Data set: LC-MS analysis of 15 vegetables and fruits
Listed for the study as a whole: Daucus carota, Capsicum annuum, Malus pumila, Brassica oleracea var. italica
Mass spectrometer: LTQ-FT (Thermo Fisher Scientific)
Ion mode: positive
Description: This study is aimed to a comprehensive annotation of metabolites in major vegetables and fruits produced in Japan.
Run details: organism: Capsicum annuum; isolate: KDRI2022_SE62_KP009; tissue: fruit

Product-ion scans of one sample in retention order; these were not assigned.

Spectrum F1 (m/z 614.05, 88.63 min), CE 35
237.10  24
269.50  62
305.34  20
306.38  22
307.28  19
309.34  27
335.25  16
351.45  16
369.19  16
392.65  30
454.89  18
473.02  16
524.31  19
540.40  20
556.04  20
566.19  22
567.63  26
571.56  22
572.43  31
581.31  20
595.50  100
596.39  46

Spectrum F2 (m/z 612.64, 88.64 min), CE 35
211.17  20
234.18  24
243.28  22
305.46  35
308.67  17
337.18  25
371.13  18
372.45  19
452.35  16
508.34  50
516.31  27
524.27  23
531.88  18
559.47  49
560.62  16
563.62  19
571.05  25
576.68  67
577.33  25
581.18  25
594.34  37
595.38  100

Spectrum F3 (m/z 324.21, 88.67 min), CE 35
212.08  3
268.11  100
306.27  2

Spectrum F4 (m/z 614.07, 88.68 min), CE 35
189.10  20
228.34  17
279.36  19
305.33  22
306.34  21
307.32  67
348.15  27
349.99  24
351.38  23
353.29  23
371.15  18
394.67  24
415.32  48
441.48  25
473.32  22
504.42  27
537.47  19
555.36  19
565.16  17
567.02  33
595.33  100
596.33  73

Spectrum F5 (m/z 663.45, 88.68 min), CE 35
317.21  2
327.26  2
401.04  1
495.30  6
549.62  1
551.33  55
603.70  1
605.32  3
607.35  100
617.69  3
645.31  6

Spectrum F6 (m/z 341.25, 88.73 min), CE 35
106.84  1
109.00  2
120.97  4
134.98  4
142.98  2
146.97  2
149.08  2
157.01  2
158.96  1
168.91  1
172.97  4
183.08  1
187.00  3
223.10  1
245.12  2
247.30  5
295.18  1
299.22  2
305.25  4
313.31  2
323.22  100
340.90  1

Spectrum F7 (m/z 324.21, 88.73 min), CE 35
211.94  3
268.12  100
306.31  1

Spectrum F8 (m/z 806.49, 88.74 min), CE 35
345.60  3
369.39  2
377.21  3
454.41  4
466.34  4
485.38  3
487.40  3
503.45  8
505.34  3
509.96  2
536.42  3
578.65  4
598.08  2
606.32  7
624.44  100
642.42  97
660.48  25
738.28  2
745.61  3
747.70  3
770.00  2
788.37  94

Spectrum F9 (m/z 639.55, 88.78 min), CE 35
205.35  8
233.08  10
268.09  13
269.25  9
283.14  7
315.23  9
335.32  15
369.38  20
371.35  22
383.16  8
387.16  24
389.30  80
406.81  27
479.08  11
509.21  7
533.33  9
581.44  9
608.81  11
611.44  13
612.70  12
620.94  17
621.56  100

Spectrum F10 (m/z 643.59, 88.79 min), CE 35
217.19  9
221.19  24
293.02  11
295.00  8
333.41  13
335.44  100
336.53  18
345.17  8
367.11  18
371.01  18
377.18  10
415.23  9
463.05  8
491.35  9
503.08  9
513.62  9
560.82  12
565.40  13
608.20  17
624.69  58
625.49  56
626.36  61

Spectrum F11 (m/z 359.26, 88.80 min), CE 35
135.03  3
137.25  3
160.01  2
162.99  2
205.06  2
211.02  3
233.20  3
247.23  7
251.26  22
253.04  2
260.86  2
265.17  7
270.78  3
286.42  2
313.20  5
315.09  4
317.70  5
323.20  6
324.03  2
328.05  4
340.65  11
341.27  100

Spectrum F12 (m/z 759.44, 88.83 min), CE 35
287.17  14
297.29  21
341.22  25
385.23  20
397.35  20
425.35  34
487.51  19
499.54  18
505.42  18
507.48  30
527.69  20
534.63  17
551.28  58
561.50  49
567.39  16
584.27  25
619.21  22
633.54  23
664.69  20
723.40  19
740.86  40
741.52  100

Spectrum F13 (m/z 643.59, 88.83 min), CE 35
327.55  6
332.42  10
335.30  100
336.47  44
361.15  17
368.99  7
389.99  7
454.62  13
455.49  9
476.63  6
483.44  7
487.27  12
515.57  5
566.58  7
571.36  11
597.81  12
607.47  21
608.28  8
611.56  7
625.12  35
626.68  6
643.71  6

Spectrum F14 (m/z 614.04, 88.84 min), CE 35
307.44  53
327.10  31
333.20  40
375.17  43
389.06  29
393.20  27
484.31  28
508.21  32
509.62  51
523.58  47
538.45  30
542.49  30
551.48  65
555.05  47
568.36  30
569.25  33
572.34  28
578.13  41
586.14  34
595.33  100
596.40  99
597.50  40

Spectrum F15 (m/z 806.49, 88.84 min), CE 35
333.31  2
372.25  2
385.64  2
405.59  2
485.42  9
487.33  3
503.59  7
521.28  5
536.12  3
560.44  3
606.62  3
624.54  88
641.96  16
642.58  100
643.94  2
660.45  17
667.35  2
686.55  2
769.41  2
770.37  3
788.36  93
789.20  3

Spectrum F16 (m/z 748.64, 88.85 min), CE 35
372.20  36
391.64  32
452.12  52
455.50  29
458.26  21
467.26  26
475.61  48
477.48  31
480.83  28
505.23  49
519.50  43
532.89  25
536.33  70
574.74  41
600.15  69
630.41  27
642.09  27
659.14  21
664.50  100
675.22  46
692.40  81
729.69  55

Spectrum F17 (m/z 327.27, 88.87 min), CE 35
111.02  2
125.02  1
129.05  3
144.07  2
146.18  2
155.15  2
171.95  1
200.20  2
213.04  2
214.08  5
228.18  5
229.07  2
232.98  2
249.27  1
250.17  7
279.13  3
282.19  5
292.26  3
297.19  3
299.78  3
300.43  2
310.22  100

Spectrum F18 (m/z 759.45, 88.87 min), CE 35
221.03  12
241.22  9
249.34  11
343.08  8
357.08  10
375.13  13
385.12  17
426.34  7
431.28  9
465.18  14
491.52  13
507.49  10
527.36  14
551.44  22
561.30  8
565.47  10
584.47  23
619.41  8
685.22  16
714.60  10
722.95  7
741.43  100

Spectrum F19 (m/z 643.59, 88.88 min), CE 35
193.23  15
195.04  23
280.93  15
329.10  11
335.59  100
336.53  32
337.42  12
360.47  18
372.98  21
395.55  14
455.31  11
479.37  17
490.96  13
497.80  16
506.38  22
527.48  11
565.27  13
569.38  11
585.42  12
613.60  13
624.94  27
625.61  57

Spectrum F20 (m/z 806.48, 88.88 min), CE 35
275.54  2
285.22  2
354.23  6
372.25  5
405.44  2
445.39  3
485.56  5
503.21  8
520.97  3
536.38  2
578.65  5
606.59  3
624.50  67
642.37  100
660.44  14
707.88  2
725.48  2
742.48  6
752.24  2
760.14  5
770.26  2
788.41  73

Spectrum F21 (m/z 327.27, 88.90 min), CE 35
110.98  3
128.89  2
130.01  2
141.86  2
143.07  2
144.07  3
156.03  3
200.00  2
214.06  5
227.18  2
228.13  3
249.21  2
250.15  6
258.25  2
279.13  3
282.36  6
291.48  2
292.35  4
297.12  6
300.18  2
310.20  100
311.24  2

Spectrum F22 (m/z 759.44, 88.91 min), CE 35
221.31  25
359.23  12
367.24  11
413.47  13
425.42  10
426.48  11
439.28  10
487.38  21
493.17  10
533.57  9
547.33  11
551.21  40
563.53  9
565.44  8
591.16  8
601.30  14
619.59  14
633.32  12
685.28  24
700.10  8
723.57  11
741.37  100

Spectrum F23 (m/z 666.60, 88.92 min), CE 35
280.99  13
287.02  43
288.13  16
326.20  31
334.26  27
498.29  20
509.34  19
526.65  25
535.02  38
554.30  34
565.29  27
580.51  20
596.68  13
600.63  14
610.38  20
620.23  33
622.30  24
630.47  26
634.54  24
637.78  24
639.65  17
648.47  100

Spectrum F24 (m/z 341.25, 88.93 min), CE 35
108.96  2
111.06  3
122.93  5
136.08  2
137.05  2
161.22  2
165.14  1
188.88  2
201.16  1
221.05  1
223.12  1
245.11  2
247.17  1
249.09  2
269.09  2
297.12  2
298.32  1
301.50  5
307.18  8
315.99  2
324.71  16
325.33  100

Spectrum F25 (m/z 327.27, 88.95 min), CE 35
110.93  2
128.91  2
129.93  2
143.07  2
143.94  2
156.06  2
169.10  2
184.08  2
199.11  2
213.25  2
214.21  4
228.06  6
234.02  3
250.20  8
268.27  2
279.30  3
282.23  6
292.13  6
297.03  4
310.17  100
311.05  2
318.77  2

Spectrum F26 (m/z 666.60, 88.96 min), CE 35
261.32  10
287.19  40
330.04  13
335.44  9
359.21  12
385.11  100
396.27  14
473.23  14
479.46  20
530.91  16
533.64  17
553.10  12
554.25  15
581.04  12
610.45  37
619.11  9
619.90  14
638.34  22
643.01  15
648.45  71
649.25  38
650.04  13

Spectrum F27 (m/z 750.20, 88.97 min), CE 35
371.22  30
386.15  31
411.96  35
417.45  30
459.02  32
469.07  46
481.13  53
537.46  44
561.77  33
572.76  40
607.45  94
617.79  57
652.19  42
658.38  31
664.01  78
665.60  75
690.69  59
703.92  31
706.64  32
719.21  27
731.06  65
732.35  100

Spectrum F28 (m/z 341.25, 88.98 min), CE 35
108.89  3
123.09  2
124.87  1
137.11  1
151.07  1
158.97  1
163.10  1
174.92  2
221.10  2
247.19  4
248.91  1
249.57  1
255.03  2
273.20  2
280.89  1
297.22  2
298.49  2
301.20  2
307.30  6
315.42  2
325.20  100
328.72  1

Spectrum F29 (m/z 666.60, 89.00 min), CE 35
199.31  14
229.28  10
246.91  15
287.02  46
299.05  10
311.29  7
312.22  16
313.34  10
385.09  100
399.27  10
415.17  15
439.14  20
534.92  15
551.39  10
564.30  11
584.97  8
610.36  8
620.35  26
625.62  9
631.04  12
648.64  14
649.57  17

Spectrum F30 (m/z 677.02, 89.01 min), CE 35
251.03  38
304.27  19
328.20  17
371.41  22
437.06  24
465.96  24
499.78  28
513.16  18
545.42  22
573.66  19
612.35  48
614.20  19
619.45  21
621.34  24
631.90  43
633.65  23
640.77  25
642.72  39
644.14  18
658.51  100
659.43  38
667.48  35

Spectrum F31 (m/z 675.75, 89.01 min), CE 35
225.02  19
343.26  17
357.01  18
363.39  20
370.40  18
429.30  35
442.71  20
463.26  41
497.70  34
511.42  16
547.18  19
565.97  18
577.21  18
578.24  15
587.54  26
617.83  19
619.41  20
626.21  27
629.50  16
640.20  29
657.25  100
658.11  45

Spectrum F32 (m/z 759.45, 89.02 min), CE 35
246.99  13
261.11  16
309.45  16
354.79  13
376.30  11
395.34  15
413.25  13
425.86  25
501.32  14
528.25  11
551.36  11
552.42  20
561.44  12
579.55  17
605.79  11
607.53  11
612.39  13
655.35  10
668.23  13
741.44  48
742.31  100
759.73  13

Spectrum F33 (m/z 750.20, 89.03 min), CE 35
293.07  35
313.00  29
317.59  73
354.18  26
411.15  40
471.20  27
517.24  41
524.53  31
528.39  36
570.54  32
576.84  59
601.23  54
619.27  50
645.66  39
660.56  38
663.24  51
665.49  28
675.23  29
685.90  41
703.22  53
731.57  100
732.49  66

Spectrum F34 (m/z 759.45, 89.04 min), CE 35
221.00  18
271.94  17
301.34  15
322.17  14
393.17  16
405.41  17
407.26  17
439.59  18
451.19  19
466.26  16
474.55  22
519.48  18
527.22  26
542.08  18
551.21  23
562.31  16
633.55  23
656.21  15
670.84  14
686.58  24
741.41  99
742.36  100

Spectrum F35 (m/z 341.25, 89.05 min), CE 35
108.97  3
110.89  1
123.00  3
147.06  1
151.03  2
169.08  2
174.87  1
189.04  1
221.23  2
247.21  2
249.27  3
255.02  1
268.81  1
296.46  2
298.10  2
301.07  5
307.28  5
315.16  2
323.21  1
325.20  100

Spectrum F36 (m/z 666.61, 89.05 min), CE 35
287.05  95
297.14  17
313.84  23
343.28  16
350.30  16
383.42  18
385.23  21
386.08  16
395.37  20
417.07  13
422.30  21
535.18  53
610.48  13
621.27  20
623.69  14
626.38  18
629.11  23
635.76  21
639.09  14
648.72  23
649.57  100
650.36  32

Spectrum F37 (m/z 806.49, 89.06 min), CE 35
308.07  1
361.17  3
372.37  6
411.17  1
485.26  8
491.06  3
518.16  2
561.00  2
578.48  3
588.44  3
596.10  6
606.25  2
624.42  51
625.08  3
642.47  100
660.48  16
685.69  2
742.26  4
744.90  3
752.16  2
763.59  2
788.38  61

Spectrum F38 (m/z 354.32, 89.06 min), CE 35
100.89  1
110.92  1
128.85  2
145.92  1
209.38  1
244.12  1
262.31  2
264.39  1
267.11  3
280.11  1
294.19  3
295.15  7
309.34  2
310.30  1
313.18  100
331.01  48
336.20  20
337.30  4
338.02  2
354.17  2

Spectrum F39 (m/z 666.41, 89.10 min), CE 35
202.33  6
239.12  10
278.50  8
286.84  6
349.48  8
367.10  7
371.09  7
385.12  100
403.42  7
493.24  6
512.79  7
551.24  9
552.79  9
588.56  10
599.06  11
606.67  9
609.62  36
620.40  16
628.35  19
642.94  7
648.37  95
649.33  23

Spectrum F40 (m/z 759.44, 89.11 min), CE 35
221.06  22
267.11  17
313.16  21
349.32  26
425.37  21
427.26  17
472.40  18
493.31  19
507.33  16
530.53  15
533.52  15
554.36  27
566.41  17
579.48  16
588.23  26
686.49  25
721.38  20
725.03  20
741.45  82
742.47  100
743.74  16
759.40  15

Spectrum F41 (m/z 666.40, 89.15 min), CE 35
223.06  9
247.10  9
376.59  7
383.36  9
385.12  100
436.76  16
457.28  8
481.07  10
506.33  8
515.23  8
535.36  5
553.33  12
563.76  6
588.59  5
606.57  6
609.33  39
610.38  15
615.57  7
628.23  8
631.42  10
647.65  33
648.59  24

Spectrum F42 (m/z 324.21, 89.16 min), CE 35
212.08  3
268.15  100
306.15  2

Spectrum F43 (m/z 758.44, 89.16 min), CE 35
255.46  34
265.22  41
281.17  68
307.17  45
375.44  34
387.36  31
463.71  40
465.29  87
466.43  26
468.35  32
491.89  59
533.44  71
569.66  40
573.24  29
575.38  37
700.09  29
707.27  70
709.29  53
715.08  36
722.15  82
725.58  53
740.56  100

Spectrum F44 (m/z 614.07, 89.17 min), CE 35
232.23  27
255.09  24
307.28  23
310.77  18
316.05  18
352.91  19
369.44  20
407.85  16
425.28  20
454.63  34
493.50  17
538.37  19
555.45  20
556.34  22
564.19  21
567.44  18
568.46  24
569.36  19
571.88  20
572.80  34
595.33  100
596.21  48

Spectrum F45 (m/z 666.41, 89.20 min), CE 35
253.37  6
328.21  5
331.34  11
377.97  6
385.25  100
459.15  6
469.49  6
474.46  12
497.50  19
523.41  8
534.22  5
553.29  34
571.67  6
588.30  11
592.43  7
606.63  6
609.31  32
610.54  13
631.13  8
647.39  13
648.38  78
649.44  32

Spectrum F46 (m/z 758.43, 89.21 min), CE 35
221.22  21
319.14  38
358.31  22
425.34  37
427.50  21
433.47  31
465.25  100
474.68  61
492.35  52
506.46  23
507.17  26
517.56  21
533.31  37
534.36  51
535.82  27
583.31  21
671.43  26
679.48  21
711.91  27
725.32  54
739.39  54
740.45  99

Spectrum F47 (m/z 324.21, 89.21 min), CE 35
212.09  4
268.19  100
306.27  3

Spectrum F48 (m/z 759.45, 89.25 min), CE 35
293.15  11
311.20  12
337.33  13
359.39  9
363.43  9
377.42  14
391.23  11
465.34  13
475.38  11
486.28  10
509.71  11
521.21  14
527.20  13
533.29  27
551.39  11
553.34  13
562.76  9
584.45  14
685.19  11
713.88  14
720.72  9
741.33  100

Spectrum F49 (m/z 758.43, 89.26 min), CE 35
257.25  23
280.95  16
286.37  20
341.33  17
353.46  17
358.22  24
375.15  16
393.37  16
416.44  16
420.34  15
425.25  37
435.43  24
465.36  27
466.23  24
491.48  15
533.50  31
582.39  16
594.81  20
627.45  15
725.90  25
740.35  100
743.55  30

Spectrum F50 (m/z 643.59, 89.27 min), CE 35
251.02  20
323.98  6
329.22  7
335.46  100
336.31  10
351.44  6
379.19  6
381.14  11
389.28  5
455.37  6
478.61  6
497.34  9
514.15  7
548.32  7
570.36  6
585.81  8
593.69  9
597.03  16
599.65  6
608.44  12
625.25  38
643.63  8

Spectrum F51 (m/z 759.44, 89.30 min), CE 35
265.04  10
272.35  12
273.28  10
307.07  10
332.42  12
337.22  11
351.36  10
387.09  10
425.21  17
465.41  13
492.45  13
527.47  12
551.19  26
553.38  11
566.41  14
579.19  10
589.09  15
716.73  10
723.38  27
740.33  21
741.39  100
742.48  10

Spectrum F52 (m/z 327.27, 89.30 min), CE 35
108.90  2
110.97  2
128.98  2
129.98  3
143.00  3
156.04  2
170.22  2
200.10  3
213.36  2
214.13  4
218.12  1
226.04  2
228.09  3
240.07  2
249.17  3
250.24  7
279.13  2
282.19  9
292.12  5
297.16  10
310.14  100
311.04  2

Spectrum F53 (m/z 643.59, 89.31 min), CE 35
239.30  9
263.21  10
264.81  6
308.47  12
309.54  10
327.19  6
335.41  100
336.48  34
337.51  9
349.41  13
355.36  10
356.33  8
386.80  10
428.52  8
443.48  8
480.36  7
513.73  7
576.06  8
580.48  7
597.19  20
625.50  30
626.70  22

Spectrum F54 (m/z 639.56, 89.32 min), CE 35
275.36  13
319.36  8
371.19  10
383.20  9
387.25  18
389.35  62
405.72  15
406.88  55
425.41  11
443.16  11
465.39  8
475.10  9
523.59  8
530.81  14
538.77  8
544.30  8
545.14  10
565.22  8
607.22  11
620.86  15
621.55  100
622.45  18

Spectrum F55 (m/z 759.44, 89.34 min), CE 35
289.25  14
293.32  13
307.98  10
325.22  13
331.24  14
359.16  16
391.44  10
393.40  17
397.23  20
429.09  10
491.05  11
504.76  11
545.70  12
551.22  24
583.63  10
605.26  18
703.36  10
723.38  41
726.40  12
740.80  11
741.47  100
744.23  16

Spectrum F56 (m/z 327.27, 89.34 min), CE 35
96.98  2
111.02  2
128.40  2
129.21  2
130.04  2
143.01  2
155.84  2
200.03  2
212.89  3
214.12  4
216.18  2
218.07  2
227.03  3
228.04  4
249.11  2
250.27  8
268.21  2
282.28  7
292.32  3
297.23  5
300.21  3
310.21  100

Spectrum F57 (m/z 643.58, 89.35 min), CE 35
223.11  11
237.23  11
294.14  12
314.20  14
335.39  100
336.44  43
346.49  7
405.57  10
418.40  25
433.86  8
437.96  10
527.55  17
544.31  9
545.45  7
551.97  9
556.55  14
567.12  7
579.20  7
607.63  26
609.15  8
623.11  11
625.47  56

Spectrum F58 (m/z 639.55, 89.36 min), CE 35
202.88  20
217.07  13
227.40  11
321.44  17
329.19  14
336.68  20
353.21  14
356.96  22
369.53  17
371.30  47
387.38  27
389.24  98
449.36  13
537.35  12
579.25  11
601.22  18
603.61  30
604.26  27
611.58  44
621.22  100
621.94  75
622.62  22

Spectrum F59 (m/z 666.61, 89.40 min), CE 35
247.12  5
287.11  8
300.97  5
304.18  9
329.10  6
331.32  10
384.64  11
385.26  100
407.90  5
427.24  5
433.27  6
535.22  16
549.43  9
552.70  8
599.19  9
617.73  7
620.34  12
625.49  7
630.57  18
631.23  5
648.05  14
649.02  29

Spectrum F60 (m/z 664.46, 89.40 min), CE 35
221.31  3
237.20  2
259.16  2
277.20  6
309.13  5
321.11  2
450.07  2
488.09  3
491.50  4
496.25  6
535.58  3
541.22  2
551.30  18
552.36  32
603.34  4
605.80  3
607.44  46
608.32  100
608.97  2
629.26  2
646.34  7
647.22  57

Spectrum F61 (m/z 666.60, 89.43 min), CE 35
223.02  6
287.38  19
307.35  6
312.36  6
334.29  11
349.48  7
385.19  100
439.22  6
458.79  13
479.28  7
535.12  20
546.62  7
553.13  9
599.78  8
608.04  10
609.56  8
614.81  6
617.10  7
638.59  11
648.65  47
649.54  6
656.61  9

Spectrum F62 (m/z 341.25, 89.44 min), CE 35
109.08  2
123.01  2
130.98  1
136.99  1
164.90  1
175.09  2
240.38  1
247.25  2
249.11  1
273.20  2
287.14  1
296.99  2
301.28  3
307.23  11
315.39  1
323.50  1
325.32  100

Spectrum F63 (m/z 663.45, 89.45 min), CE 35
455.37  1
495.27  8
501.42  1
551.22  47
595.13  1
607.26  100
619.28  1
622.41  2
627.27  2
629.04  1
631.41  1
634.79  1
645.08  2
645.68  5
